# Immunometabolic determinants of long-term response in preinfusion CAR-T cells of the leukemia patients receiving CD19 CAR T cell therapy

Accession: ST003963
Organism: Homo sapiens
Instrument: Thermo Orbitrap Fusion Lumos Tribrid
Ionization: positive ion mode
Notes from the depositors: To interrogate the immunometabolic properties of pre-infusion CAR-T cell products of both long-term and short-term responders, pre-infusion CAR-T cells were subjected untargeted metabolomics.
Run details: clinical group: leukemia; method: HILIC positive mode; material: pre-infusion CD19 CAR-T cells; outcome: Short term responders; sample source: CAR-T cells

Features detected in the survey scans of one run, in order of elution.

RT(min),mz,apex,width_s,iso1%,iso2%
4.33,205.004,1.1e5,30,-,-
4.33,100.076,6.2e5,7,-,-
4.33,101.071,6.0e5,43,-,-
4.33,229.020,9.6e4,40,-,-
4.34,228.020,8.0e5,68,-,-
4.35,725.531,2.9e5,7,29,-
4.35,730.538,1.3e5,8,51,-
4.36,735.571,1.7e5,9,-,-
4.38,83.060,7.7e5,2,-,-
4.38,181.170,8.2e4,25,-,-
4.39,734.566,4.4e5,10,-,-
4.40,178.284,4.6e5,2,-,-
4.40,206.992,2.9e5,34,-,-
4.40,199.999,2.2e5,54,-,-
4.40,137.065,2.1e5,75,-,-
4.40,720.553,1.1e5,7,-,-
4.41,246.110,9.3e4,47,-,-
4.42,792.552,2.2e5,6,40,-
4.42,790.538,1.7e5,6,-,-
4.42,83.060,7.8e5,3,-,-
4.42,118.086,5.5e5,4,-,-
4.42,706.538,5.4e5,7,48,14
4.42,768.553,4.9e5,6,42,20
4.42,766.537,3.4e5,6,48,-
4.42,794.568,1.4e5,6,51,-
4.43,113.107,6.0e5,4,-,-
4.43,178.986,2.7e5,37,-,-
4.43,764.522,1.6e5,4,51,-
4.43,188.228,1.4e5,19,-,-
4.43,180.982,1.2e5,23,-,-
4.44,196.004,2.2e5,53,-,-
4.44,202.208,1.7e5,17,-,-
4.44,253.144,1.3e5,13,-,-
4.44,98.096,8.3e4,12,-,-
4.45,154.977,2.5e5,67,-,-
4.45,208.021,9.6e4,85,-,-
4.46,204.223,1.1e5,19,-,-
4.46,432.280,8.2e4,21,-,-
4.47,146.118,6.6e5,12,11,-
4.47,118.086,6.6e5,2,-,-
